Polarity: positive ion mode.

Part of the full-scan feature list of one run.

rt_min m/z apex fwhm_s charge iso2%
0.70 642.884 2.1e2 5 - -
0.70 555.859 7.7e1 3 - -
0.71 223.991 6.1e2 4 - -
0.71 182.965 4.2e2 4 - -
0.71 640.889 4.0e2 4 - -
0.71 112.009 3.3e2 5 1 -
0.71 638.889 3.1e2 4 - -
0.71 254.946 2.9e2 4 - -
0.71 671.842 2.7e2 4 1 47
0.71 639.892 2.7e2 4 - -
0.71 669.842 2.4e2 4 - -
0.71 225.992 2.4e2 4 1 -
0.71 382.933 2.3e2 4 - -
0.71 413.886 2.3e2 4 - -
0.71 224.996 2.0e2 4 - -
0.71 114.992 1.9e2 5 - -
0.71 384.932 1.7e2 4 - -
0.71 183.969 1.6e2 4 - -
0.71 184.966 1.6e2 4 1 -
0.71 268.953 1.5e2 4 - -
0.71 151.040 1.5e2 5 - -
0.71 202.977 1.4e2 4 - -
0.71 643.876 1.3e2 4 - -
0.71 299.906 1.2e2 4 - -
0.71 415.882 1.2e2 5 - -
0.71 612.894 8.3e1 4 - -
0.71 270.952 8.3e1 3 - -
0.72 200.976 3.8e2 5 - -
0.72 641.882 2.9e2 4 - -
0.72 111.012 2.9e2 5 - -
0.72 140.965 2.8e2 5 - -
0.72 213.920 2.8e2 4 - -
0.72 114.990 1.7e2 4 - -
0.72 231.930 1.4e2 4 - -
0.72 201.980 1.3e2 4 - -
0.72 414.888 1.2e2 4 - -
0.72 112.972 1.1e2 5 - -
0.72 644.862 9.3e1 4 - -
0.72 700.807 9.3e1 3 - -
0.72 701.798 8.8e1 3 - -
0.72 269.956 7.8e1 3 - -
0.73 128.023 1.5e2 5 - -
0.73 214.920 1.0e2 4 - -
0.73 255.948 9.5e1 4 - -
0.73 702.801 9.2e1 4 1 -
0.73 141.964 7.7e1 4 - -
0.74 110.001 8.1e2 3 - -
0.78 458.773 3.4e2 3 - -
0.78 526.761 2.3e2 3 - -
0.78 544.736 2.2e2 3 - -
0.78 190.918 1.0e2 3 - -
0.78 374.814 8.2e1 2 - -
0.79 292.852 7.3e2 3 - -
0.79 380.771 3.9e2 3 - -
0.79 632.657 2.8e2 3 - -
0.79 716.617 2.4e2 2 - -
0.79 634.657 1.9e2 3 - -
0.79 800.572 1.7e2 2 - -
0.79 294.851 9.8e1 3 - -
0.79 291.857 9.5e1 3 - -
0.79 290.849 2.4e3 3 - -
0.79 206.886 1.5e3 3 - -
0.79 122.926 1.1e3 4 - -
0.79 208.889 4.2e2 3 - -
0.79 722.582 1.7e2 2 - -
0.79 890.518 8.3e1 3 - -
0.80 124.927 2.2e2 3 - -
0.80 708.601 1.4e2 2 - -
0.80 624.647 1.2e2 3 - -
0.82 204.875 4.1e2 2 - -
0.83 185.037 4.4e2 4 - -
0.83 171.022 2.4e2 2 - -
0.83 175.123 1.9e2 2 - -
0.84 184.078 1.5e2 3 - -
0.84 105.114 9.1e1 2 - -
0.85 258.114 2.6e2 3 - -
0.85 186.023 2.6e2 2 - -
0.85 174.899 1.7e2 5 - -
0.85 148.061 5.9e2 3 - -
0.85 130.050 4.4e2 3 - -
0.85 102.057 1.2e2 3 - -
0.86 147.079 2.7e2 4 - -
0.86 215.024 2.5e2 3 - -
0.86 104.072 2.0e2 2 - -
0.87 219.031 2.7e2 5 - -
0.89 455.118 8.3e2 3 1 -
0.89 197.012 1.2e2 2 - -
0.89 249.041 7.7e1 4 - -
0.90 294.073 1.1e2 2 - -
0.91 247.052 7.8e1 4 - -
0.92 490.185 2.4e2 4 - -
0.92 489.198 1.7e2 3 - -
0.92 867.271 8.2e1 2 - -
0.93 348.071 1.0e3 2 1 -
0.93 543.135 8.3e2 3 1 13
0.93 325.116 4.5e2 3 - -
0.93 335.068 4.2e2 3 - -
0.93 127.042 2.1e2 3 - -
0.93 343.128 2.0e2 3 - -
0.93 123.058 1.6e2 2 - -
0.93 783.220 9.6e1 3 - -
0.93 163.066 8.8e1 3 - -
0.94 276.124 3.0e2 2 - -
0.94 1065.320 1.8e2 3 - -
0.94 145.054 1.3e2 3 - -
0.94 1407.432 1.2e2 3 - -
0.94 484.122 1.2e2 3 - -
0.94 279.053 1.1e2 2 - -
0.94 136.066 7.7e1 2 - -
0.94 289.099 7.6e1 3 - -
0.95 381.065 3.6e3 3 - -
0.95 382.083 9.0e2 4 - -
0.95 383.083 6.7e2 6 1 -
0.95 723.201 5.6e2 3 1 16
0.95 365.109 4.7e2 5 1 -
0.95 503.211 1.4e2 3 - -
0.95 738.161 1.2e2 5 1 -
0.95 476.170 9.7e1 4 - -
0.95 643.174 9.4e1 3 - -
0.95 161.096 8.5e1 3 - -
0.95 381.553 8.2e1 3 - -
0.96 460.207 3.6e2 3 1 -
0.96 613.164 8.3e1 5 - -
0.96 118.088 2.6e2 4 - -
0.96 277.036 1.1e2 7 - -
0.96 229.159 9.9e1 4 - -
0.97 517.010 1.6e2 7 - -
0.97 859.129 8.5e1 6 - -
1.01 242.994 4.1e2 5 1 10
1.15 277.973 8.5e1 5 - -
1.32 348.070 1.0e3 3 1 -
1.32 118.088 2.4e2 3 1 -
1.32 277.033 9.7e1 4 - -
1.32 217.133 7.4e1 2 - -
1.33 146.097 8.4e1 3 - -
1.36 185.012 1.2e2 6 - -
1.42 150.061 1.8e2 5 1 -
1.43 133.036 1.2e2 5 - -
1.49 242.994 2.4e2 5 - -
1.49 169.017 2.2e2 4 1 4
1.49 449.979 1.2e2 4 - -
1.49 450.985 8.2e1 5 1 -
1.50 462.983 8.7e1 4 1 -
1.50 125.027 7.8e1 3 - -
1.50 113.026 7.5e1 4 - -
1.51 437.977 3.1e2 4 - -
1.51 129.020 2.1e2 5 1 -
1.52 438.986 2.6e2 4 1 -
1.52 139.006 1.9e2 4 1 -
1.52 230.995 7.9e1 4 - -
1.55 337.093 1.7e2 4 2 -
1.79 123.045 3.6e2 12 1 -
1.81 322.087 4.1e2 4 2 -
1.81 643.177 2.7e2 3 1 14
1.81 330.066 2.0e2 3 1 -
1.81 514.134 8.6e1 3 - -
1.84 332.138 2.5e2 3 - -
1.84 229.160 8.6e1 4 - -
1.88 182.080 6.3e2 3 - -
1.88 165.055 4.4e2 4 - -
1.88 136.078 2.4e2 6 - -
1.88 147.048 1.1e2 4 - -
1.88 183.090 1.0e2 5 - -
1.89 307.079 4.7e2 4 - -
1.89 613.164 4.4e2 3 1 18
1.89 346.060 2.4e2 3 - -
1.89 307.586 1.5e2 4 - -
1.89 484.118 1.2e2 4 - -
1.89 308.088 1.2e2 5 1 -
1.89 152.061 8.0e1 4 - -
1.89 101.025 1.4e2 4 - -
1.95 348.074 4.0e2 3 - -
1.98 136.063 3.9e2 3 1 -
1.98 269.113 3.7e2 4 1 -
2.05 152.060 1.4e2 4 - -
2.05 133.108 8.9e1 4 1 -
2.11 346.118 1.3e2 3 - -
2.12 334.166 1.3e2 3 1 -
2.19 261.149 9.2e1 2 - -
2.23 150.058 8.3e1 3 - -
2.27 203.142 1.0e2 3 - -
2.30 538.134 8.6e1 4 - -
2.39 217.160 7.5e1 3 - -
2.46 247.134 1.3e2 2 - -
2.51 349.997 3.6e2 3 - -
2.51 247.966 7.6e1 4 - -
2.52 219.973 8.2e1 3 - -
2.55 120.075 7.7e2 2 - -
2.55 167.095 2.2e2 4 1 -
2.55 121.087 2.0e2 3 - -
2.55 131.053 1.1e2 3 - -
2.64 384.122 9.6e1 3 - -
2.66 203.142 8.1e1 4 - -
2.67 281.155 1.9e2 3 - -
2.77 404.154 9.2e1 5 - -
2.85 219.053 1.1e2 4 - -
2.86 203.144 1.4e2 3 - -
2.86 233.155 1.2e2 4 - -
2.86 219.056 9.9e1 5 - -
2.90 231.175 9.2e1 2 - -
